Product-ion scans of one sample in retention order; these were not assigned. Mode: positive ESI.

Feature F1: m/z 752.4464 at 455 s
87.0446 (4)
89.0602 (13)
91.0578 (4)
95.0163 (4)
103.0757 (100)
104.0789 (5)
115.0756 (5)
117.0912 (4)
133.0860 (7)
147.0471 (10)
147.1015 (28)
148.1047 (2)
159.1015 (4)
167.0555 (2)
181.0709 (2)
191.0732 (5)
193.0710 (2)
207.0865 (4)
221.0841 (5)
239.0947 (26)
240.0954 (6)
251.1125 (3)
263.1111 (2)
299.0615 (7)
300.0618 (5)
301.0592 (4)
447.3466 (3)
752.4453 (5)

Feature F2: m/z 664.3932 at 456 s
87.0445 (3)
89.0602 (9)
91.0578 (4)
95.0163 (4)
103.0756 (100)
104.0789 (6)
115.0755 (4)
117.0911 (3)
133.0859 (5)
147.0470 (12)
147.1014 (23)
155.0700 (5)
159.1015 (3)
167.0552 (2)
181.0708 (4)
191.0730 (5)
193.0709 (2)
207.0865 (6)
221.0840 (5)
235.0992 (3)
239.0946 (24)
240.0952 (5)
251.1125 (5)
263.1119 (3)
359.0277 (2)
447.3464 (2)
649.3063 (2)
664.3934 (6)

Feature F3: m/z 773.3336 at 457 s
87.0454 (2)
89.0601 (9)
91.0578 (3)
95.0162 (4)
103.0756 (52)
104.0789 (4)
111.0444 (3)
117.0923 (2)
133.0858 (5)
145.0695 (2)
147.0490 (3)
147.1015 (11)
148.1060 (2)
155.0700 (10)
173.0811 (3)
191.0755 (2)
193.0991 (1)
217.1069 (3)
219.0793 (1)
225.0457 (1)
255.2322 (3)
285.0141 (1)
300.0674 (1)
301.0592 (7)
302.0593 (8)
303.0630 (9)
304.0630 (2)
344.9829 (2)
359.0276 (3)
419.0023 (2)
447.3459 (3)
773.3401 (100)

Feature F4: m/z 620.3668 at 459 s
87.0445 (3)
89.0602 (9)
91.0578 (4)
95.0163 (5)
103.0757 (100)
104.0790 (5)
115.0755 (4)
117.0911 (3)
133.0859 (5)
147.0471 (11)
147.1015 (25)
148.1048 (2)
159.1015 (3)
163.0602 (2)
167.0552 (2)
181.0710 (6)
191.0731 (5)
193.0707 (2)
207.0866 (8)
221.0840 (4)
235.0996 (2)
239.0947 (20)
240.0955 (5)
251.1126 (8)
263.1122 (3)
447.3471 (3)
620.3669 (5)

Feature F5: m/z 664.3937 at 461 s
87.0445 (3)
89.0602 (7)
91.0578 (3)
95.0163 (3)
103.0757 (100)
104.0790 (5)
115.0755 (4)
117.0912 (2)
133.0859 (4)
147.0471 (12)
147.1014 (23)
155.0700 (2)
159.1014 (4)
167.0554 (3)
181.0709 (4)
191.0731 (5)
207.0865 (6)
221.0839 (5)
235.0992 (3)
239.0946 (25)
240.0954 (6)
251.1125 (5)
263.1117 (3)
664.3931 (6)

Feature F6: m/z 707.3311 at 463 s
87.0446 (4)
89.0601 (16)
91.0578 (3)
95.0162 (4)
103.0756 (74)
104.0788 (3)
117.0911 (3)
133.0858 (10)
147.0471 (5)
147.1014 (18)
155.0699 (2)
191.0731 (2)
221.0843 (4)
239.0945 (19)
281.0500 (6)
283.0282 (6)
299.0612 (100)
300.0618 (29)
301.0589 (11)
447.3459 (4)

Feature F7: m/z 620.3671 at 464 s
87.0445 (3)
89.0602 (6)
91.0578 (2)
95.0163 (2)
103.0756 (100)
104.0789 (6)
115.0755 (4)
133.0857 (3)
147.0470 (11)
147.1014 (26)
159.1015 (4)
163.0602 (2)
181.0708 (6)
191.0730 (4)
207.0865 (9)
221.0839 (5)
235.0993 (2)
239.0946 (22)
240.0952 (5)
251.1124 (9)
263.1114 (3)
620.3674 (6)

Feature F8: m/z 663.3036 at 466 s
87.0446 (3)
89.0601 (15)
91.0578 (4)
95.0162 (4)
103.0757 (68)
104.0790 (3)
133.0860 (9)
147.0470 (7)
147.1015 (15)
191.0731 (2)
221.0838 (5)
225.0426 (2)
239.0946 (23)
240.0952 (2)
281.0502 (7)
283.0290 (7)
284.0304 (2)
299.0613 (100)
300.0618 (31)
301.0591 (12)
447.3466 (3)

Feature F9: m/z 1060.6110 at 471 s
87.0454 (2)
89.0601 (5)
91.0588 (2)
95.0163 (4)
103.0757 (100)
104.0802 (4)
115.0754 (2)
117.0925 (2)
133.0877 (2)
147.0472 (6)
147.1015 (25)
155.0724 (2)
167.0576 (2)
181.0707 (6)
191.0757 (2)
207.0898 (7)
225.0427 (11)
251.0620 (2)
251.1125 (5)
263.1168 (2)
311.0975 (3)
447.3474 (3)

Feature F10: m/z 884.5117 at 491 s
87.0446 (3)
89.0602 (11)
91.0578 (5)
95.0161 (5)
103.0757 (100)
104.0790 (5)
107.0536 (2)
117.0913 (3)
133.0858 (6)
147.0470 (6)
147.1014 (20)
155.0701 (6)
173.0828 (2)
181.0712 (2)
195.0532 (2)
207.0867 (2)
217.1071 (2)
225.0426 (9)
227.0215 (3)
285.0104 (2)
311.0971 (6)
312.1034 (2)
447.3449 (3)
457.3511 (3)

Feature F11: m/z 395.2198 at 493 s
103.0758 (16)
116.9721 (38)
116.9846 (25)
118.9673 (10)
131.0001 (25)
143.0002 (16)
145.0156 (19)
157.0157 (14)
158.9951 (34)
167.0365 (17)
170.9950 (17)
173.0106 (66)
174.9923 (84)
175.0077 (16)
176.9880 (22)
177.0080 (46)
179.0010 (11)
181.0520 (18)
185.0107 (21)
187.0288 (24)
189.0056 (91)
191.0037 (24)
191.0237 (19)
195.0678 (16)
199.0260 (18)
203.0210 (25)
209.0865 (20)
213.0450 (10)
313.1667 (26)
331.1773 (100)
332.1807 (22)
333.1728 (36)
349.1881 (71)
350.1917 (16)
351.1836 (27)
367.1986 (23)

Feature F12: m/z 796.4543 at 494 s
81.0704 (2)
87.0446 (2)
89.0602 (10)
91.0579 (2)
95.0162 (3)
95.0860 (2)
103.0757 (100)
104.0790 (4)
133.0858 (6)
147.0472 (4)
147.1015 (25)
155.0702 (2)
181.0707 (5)
200.2371 (15)
201.2403 (4)
207.0866 (5)
225.0426 (6)
251.1126 (4)
270.3150 (3)
299.0618 (2)
307.2629 (8)
309.2781 (3)
409.3192 (3)
447.3464 (3)
457.3430 (2)

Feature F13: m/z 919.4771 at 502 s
87.0454 (4)
89.0602 (13)
91.0587 (4)
95.0163 (7)
103.0757 (100)
104.0793 (6)
133.0876 (8)
147.0474 (7)
147.1015 (18)
149.0721 (3)
155.0704 (7)
225.0463 (5)
227.0249 (3)
299.0632 (2)
309.2841 (5)
419.0001 (2)
447.3552 (3)
919.4734 (44)

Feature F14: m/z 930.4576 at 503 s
87.0445 (5)
89.0602 (17)
91.0578 (50)
93.0372 (2)
95.0161 (3)
103.0757 (81)
104.0790 (4)
117.0913 (4)
133.0860 (9)
147.0471 (4)
147.1015 (21)
155.0699 (2)
177.1113 (2)
268.9779 (14)
269.9787 (3)
285.0092 (58)
286.0095 (14)
287.0077 (5)
303.0197 (8)
309.2776 (2)
355.0695 (100)
356.0702 (37)
357.0678 (10)
373.0802 (16)
374.0802 (6)
375.0789 (2)
447.3453 (3)
930.4573 (3)

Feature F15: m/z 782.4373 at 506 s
87.0446 (4)
89.0602 (10)
91.0578 (5)
95.0163 (4)
103.0756 (100)
104.0789 (5)
115.0755 (4)
117.0911 (3)
133.0858 (5)
147.0471 (11)
147.1014 (22)
159.1015 (3)
191.0731 (4)
195.0503 (3)
207.0863 (2)
225.0426 (30)
226.0430 (6)
227.0216 (5)
237.0788 (7)
249.0789 (3)
255.0893 (3)
295.1036 (3)
313.1133 (3)
447.3462 (2)
782.4376 (4)

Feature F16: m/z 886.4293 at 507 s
87.0446 (4)
89.0602 (16)
91.0578 (45)
95.0162 (3)
103.0757 (81)
104.0790 (4)
117.0911 (4)
133.0859 (10)
147.0470 (3)
147.1014 (19)
268.9778 (10)
269.9784 (3)
285.0092 (53)
286.0095 (12)
287.0073 (4)
299.0612 (2)
303.0198 (8)
309.2783 (9)
355.0694 (100)
356.0701 (35)
357.0681 (12)
373.0799 (14)
374.0804 (5)
447.3469 (4)
886.4330 (3)

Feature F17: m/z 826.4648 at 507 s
87.0445 (4)
89.0602 (12)
91.0578 (7)
95.0163 (4)
103.0757 (100)
104.0790 (5)
115.0755 (4)
117.0912 (4)
133.0860 (6)
147.0471 (11)
147.1015 (27)
159.1015 (4)
191.0732 (4)
195.0505 (3)
207.0865 (3)
225.0427 (29)
226.0430 (5)
227.0215 (6)
237.0788 (5)
249.0795 (3)
255.0901 (2)
295.1032 (3)
309.2784 (6)
313.1134 (3)
355.0701 (2)
447.3454 (3)
826.4635 (4)

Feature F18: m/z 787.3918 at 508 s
87.0445 (3)
89.0601 (8)
91.0578 (2)
95.0163 (4)
103.0757 (61)
104.0790 (4)
117.0909 (2)
133.0859 (4)
145.0680 (2)
147.0471 (5)
147.1014 (13)
155.0699 (2)
191.0732 (1)
225.0423 (2)
285.0096 (2)
309.2777 (2)
447.3458 (2)
787.3932 (100)

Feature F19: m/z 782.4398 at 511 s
87.0447 (4)
89.0602 (9)
91.0578 (7)
95.0163 (4)
103.0757 (100)
104.0790 (5)
115.0755 (4)
117.0912 (3)
133.0859 (5)
147.0471 (11)
147.1015 (23)
159.1015 (3)
191.0731 (5)
195.0502 (3)
207.0868 (2)
225.0426 (24)
226.0430 (5)
227.0217 (5)
237.0789 (6)
249.0787 (3)
255.0894 (3)
285.0094 (2)
295.1035 (2)
309.2783 (2)
313.1133 (2)
355.0691 (2)
356.0705 (3)
447.3467 (2)
782.4384 (4)

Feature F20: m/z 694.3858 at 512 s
87.0445 (3)
89.0602 (6)
91.0578 (5)
95.0163 (4)
103.0757 (100)
104.0789 (5)
115.0755 (3)
133.0859 (4)
147.0471 (10)
147.1015 (25)
159.1015 (3)
181.0709 (3)
191.0732 (4)
195.0500 (3)
207.0865 (4)
225.0426 (24)
226.0430 (5)
227.0219 (4)
237.0789 (11)
238.0797 (2)
241.0737 (2)
249.0789 (3)
251.1125 (3)
255.0896 (4)
281.1052 (3)
447.3466 (3)
694.3857 (3)

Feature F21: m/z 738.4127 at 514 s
87.0445 (3)
89.0601 (7)
91.0578 (5)
95.0163 (3)
103.0757 (100)
104.0789 (5)
115.0755 (4)
117.0912 (2)
133.0859 (4)
147.0471 (12)
147.1014 (23)
159.1015 (4)
181.0710 (2)
191.0732 (5)
195.0501 (3)
207.0863 (3)
225.0426 (25)
226.0430 (5)
227.0220 (5)
235.0993 (3)
237.0789 (8)
249.0789 (3)
251.1124 (3)
255.0894 (4)
281.1047 (2)
295.1035 (3)
313.1131 (2)
738.4113 (4)

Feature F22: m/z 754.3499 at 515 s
89.0601 (11)
91.0578 (48)
103.0756 (53)
104.0789 (2)
133.0858 (6)
147.0470 (2)
147.1014 (13)
268.9777 (11)
269.9778 (3)
285.0092 (53)
286.0094 (13)
287.0077 (5)
303.0194 (7)
309.2782 (16)
310.2814 (3)
355.0694 (100)
356.0699 (38)
357.0677 (14)
373.0798 (14)
374.0805 (5)
375.0779 (2)
447.3460 (2)
754.3519 (2)

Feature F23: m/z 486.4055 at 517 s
75.1003 (29)
81.0710 (1)
83.0867 (1)
87.0450 (1)
89.0611 (3)
91.0583 (1)
93.0716 (1)
95.0172 (3)
100.0760 (17)
103.0756 (15)
104.0801 (2)
106.0665 (1)
109.1023 (1)
133.0874 (1)
147.0473 (6)
147.1027 (1)
149.0728 (3)
165.0583 (1)
175.0519 (1)
191.0754 (1)
195.0525 (1)
222.1631 (1)
225.0435 (4)
227.0236 (1)
279.3059 (1)
307.2634 (5)
309.2805 (1)
359.0285 (1)
369.3314 (1)
395.3099 (1)
413.3226 (3)
414.3283 (1)
486.4046 (100)

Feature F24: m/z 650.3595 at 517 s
87.0445 (2)
89.0601 (4)
91.0578 (4)
103.0756 (100)
104.0789 (5)
115.0755 (3)
133.0858 (2)
147.0471 (4)
147.1014 (23)
159.1015 (3)
181.0709 (4)
191.0733 (3)
207.0865 (6)
225.0426 (19)
226.0431 (4)
227.0216 (3)
237.0789 (13)
238.0796 (3)
249.0788 (3)
251.1125 (4)
255.0895 (5)
281.1051 (5)
650.3586 (2)

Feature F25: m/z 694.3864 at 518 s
87.0445 (3)
89.0601 (6)
91.0578 (6)
95.0164 (3)
103.0757 (100)
104.0790 (5)
115.0755 (4)
133.0859 (4)
147.0471 (10)
147.1014 (27)
159.1013 (4)
181.0708 (3)
191.0730 (4)
195.0501 (3)
207.0865 (5)
225.0426 (24)
226.0429 (5)
227.0219 (4)
235.0988 (2)
237.0789 (12)
238.0791 (2)
241.0739 (2)
249.0786 (3)
251.1124 (3)
255.0893 (4)
281.1051 (3)
285.0090 (2)
313.1131 (2)
447.3461 (2)
694.3868 (4)

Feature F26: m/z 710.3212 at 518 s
89.0601 (10)
91.0578 (48)
95.0164 (3)
103.0756 (57)
104.0790 (2)
133.0683 (2)
133.0858 (6)
147.0471 (3)
147.1014 (15)
177.0941 (2)
268.9778 (10)
269.9779 (3)
285.0092 (51)
286.0096 (14)
287.0077 (5)
303.0197 (8)
309.2782 (44)
310.2816 (9)
355.0694 (100)
356.0700 (39)
357.0676 (15)
373.0799 (14)
374.0805 (6)
375.0786 (2)
447.3457 (3)

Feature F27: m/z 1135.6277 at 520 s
87.0455 (3)
89.0602 (5)
95.0163 (3)
103.0757 (100)
104.0790 (6)
115.0770 (3)
117.0914 (3)
133.0875 (2)
147.0472 (6)
147.1015 (22)
167.0581 (3)
181.0708 (5)
191.0736 (3)
207.0898 (4)
225.0463 (4)
237.0789 (5)
251.1129 (3)
299.0617 (10)
300.0634 (4)
309.2784 (6)
447.3468 (3)

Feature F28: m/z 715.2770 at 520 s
77.0063 (1)
87.0454 (3)
89.0602 (11)
91.0579 (5)
95.0163 (7)
103.0757 (62)
104.0790 (4)
117.0919 (2)
133.0858 (5)
145.0698 (3)
147.0470 (7)
147.1015 (12)
155.0719 (2)
167.0579 (2)
169.0360 (1)
177.1149 (2)
189.0966 (2)
191.0757 (2)
195.0531 (2)
219.0798 (1)
225.0428 (3)
227.0246 (2)
299.0625 (3)
309.2797 (3)
344.9824 (2)
358.0751 (2)
359.0318 (1)
359.0728 (3)
360.0721 (2)
419.0028 (2)
433.2498 (2)
447.3549 (2)
715.2830 (100)

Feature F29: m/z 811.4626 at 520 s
87.0446 (5)
89.0602 (13)
91.0588 (3)
95.0163 (6)
103.0757 (100)
104.0790 (7)
117.0911 (4)
133.0859 (8)
147.0470 (7)
147.1015 (22)
148.1051 (2)
191.0734 (2)
225.0463 (4)
299.0618 (3)
359.0289 (2)
447.3464 (3)

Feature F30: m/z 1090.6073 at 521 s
87.0445 (3)
89.0602 (4)
95.0163 (3)
103.0757 (100)
104.0791 (4)
115.0756 (2)
117.0913 (2)
133.0862 (2)
147.0470 (5)
147.1015 (24)
159.1036 (2)
163.0603 (2)
167.0553 (3)
181.0709 (4)
191.0734 (2)
207.0867 (6)
225.0423 (4)
237.0789 (7)
251.1123 (4)
255.0894 (3)
299.0614 (10)
300.0624 (3)
447.3472 (2)

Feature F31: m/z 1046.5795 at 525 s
87.0445 (3)
89.0602 (5)
95.0163 (2)
103.0756 (100)
104.0801 (5)
115.0769 (2)
133.0859 (2)
147.0470 (6)
147.1014 (27)
167.0551 (3)
181.0709 (5)
191.0732 (2)
207.0865 (5)
225.0424 (4)
237.0787 (7)
251.1127 (3)
255.0892 (2)
299.0612 (10)
300.0616 (2)
447.3458 (3)

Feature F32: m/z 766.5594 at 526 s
87.0445 (4)
89.0602 (10)
95.0163 (4)
103.0757 (100)
104.0801 (5)
117.0912 (5)
133.0859 (6)
147.0470 (5)
147.1015 (29)
177.1120 (2)
225.0429 (2)
447.3465 (2)

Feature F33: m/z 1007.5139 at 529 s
87.0455 (5)
89.0611 (13)
91.0586 (4)
95.0164 (7)
103.0757 (100)
104.0801 (6)
133.0875 (4)
147.0471 (8)
147.1015 (18)
155.0723 (3)
195.0531 (3)
225.0432 (6)
299.0668 (4)
447.3551 (3)
1007.5066 (49)

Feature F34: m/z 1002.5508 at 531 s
87.0445 (3)
89.0601 (5)
91.0588 (2)
95.0163 (3)
103.0757 (100)
104.0801 (5)
117.0911 (2)
133.0860 (3)
147.0471 (6)
147.1015 (20)
167.0553 (3)
181.0708 (4)
191.0759 (2)
207.0867 (3)
225.0461 (4)
237.0828 (5)
251.1128 (2)
299.0611 (12)
300.0616 (3)
385.1154 (2)
447.3468 (3)

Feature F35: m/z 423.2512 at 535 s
89.0601 (12)
103.0768 (26)
116.9721 (24)
116.9846 (24)
131.0000 (20)
143.0002 (13)
145.0155 (22)
157.0179 (10)
158.9951 (32)
167.0367 (10)
170.9973 (15)
173.0105 (53)
174.9901 (73)
175.0075 (12)
176.9864 (17)
177.0056 (46)
179.0036 (11)
181.0546 (20)
185.0107 (22)
187.0289 (23)
189.0054 (89)
191.0037 (21)
191.0238 (19)
195.0676 (18)
199.0263 (17)
203.0211 (29)
213.0453 (10)
341.1982 (38)
343.2005 (10)
359.2087 (100)
360.2123 (28)
361.2041 (35)
377.2192 (61)
378.2228 (18)
379.2234 (19)
395.2299 (17)

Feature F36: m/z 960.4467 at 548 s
87.0446 (4)
89.0602 (14)
91.0578 (33)
95.0162 (5)
103.0757 (100)
104.0790 (5)
117.0911 (4)
133.0859 (9)
147.0471 (6)
147.1015 (24)
149.0444 (5)
155.0702 (2)
167.0553 (20)
191.0736 (2)
225.0429 (7)
270.3148 (3)
285.0084 (2)
299.0604 (3)
324.9854 (3)
341.0173 (5)
342.9961 (9)
343.9973 (2)
359.0281 (88)
360.0284 (28)
361.0263 (8)
429.0884 (40)
430.0886 (18)
431.0878 (5)
447.0991 (4)
447.3464 (4)

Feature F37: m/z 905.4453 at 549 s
87.0445 (4)
89.0602 (15)
91.0579 (4)
95.0163 (7)
103.0756 (100)
104.0790 (6)
117.0911 (2)
133.0859 (7)
145.0679 (2)
147.0469 (8)
147.1014 (21)
167.0555 (2)
169.0346 (2)
191.0735 (2)
195.0505 (3)
225.0428 (5)
227.0220 (3)
270.3150 (7)
299.0621 (4)
344.9767 (2)
359.0300 (3)
447.3485 (3)
905.4395 (75)

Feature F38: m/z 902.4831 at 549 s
87.0445 (4)
89.0601 (10)
91.0578 (3)
95.0163 (4)
103.0757 (100)
104.0789 (9)
115.0754 (3)
117.0911 (4)
133.0859 (5)
147.0471 (9)
147.1015 (24)
148.1067 (2)
149.0466 (5)
159.1015 (3)
167.0553 (11)
168.0585 (3)
191.0734 (3)
195.0531 (2)
225.0427 (4)
237.0827 (2)
299.0609 (8)
300.0618 (7)
301.0590 (6)
447.3550 (3)

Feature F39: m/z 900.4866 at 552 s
87.0446 (5)
89.0602 (11)
91.0577 (4)
95.0163 (5)
103.0757 (100)
104.0790 (5)
115.0756 (3)
117.0911 (4)
133.0859 (6)
147.0470 (9)
147.1015 (22)
149.0467 (4)
159.1014 (2)
167.0553 (14)
171.1377 (5)
191.0761 (3)
195.0534 (3)
225.0426 (6)
227.2006 (2)
237.0829 (3)
255.2314 (4)
299.0613 (17)
300.0617 (4)
311.0989 (2)
447.3463 (3)

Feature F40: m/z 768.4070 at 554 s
87.0445 (3)
89.0602 (6)
91.0578 (2)
95.0163 (3)
103.0757 (100)
104.0790 (5)
115.0755 (3)
117.0910 (3)
133.0858 (3)
147.0471 (8)
147.1014 (26)
149.0446 (4)
159.1015 (3)
167.0553 (11)
181.0709 (3)
191.0732 (4)
195.0501 (3)
207.0864 (3)
225.0426 (5)
237.0789 (6)
249.0789 (2)
251.1127 (2)
255.0893 (2)
299.0613 (12)
300.0619 (4)
311.0973 (4)
447.3465 (3)
768.4039 (2)

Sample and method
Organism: Homo sapiens
Acquired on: Q Exactive
Preparation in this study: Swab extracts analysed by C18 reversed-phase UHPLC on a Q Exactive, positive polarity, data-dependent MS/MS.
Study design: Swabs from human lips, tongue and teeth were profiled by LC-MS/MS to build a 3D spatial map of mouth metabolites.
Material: mouth swab
Method: C18 RP-UHPLC, Q Exactive, positive mode
Project: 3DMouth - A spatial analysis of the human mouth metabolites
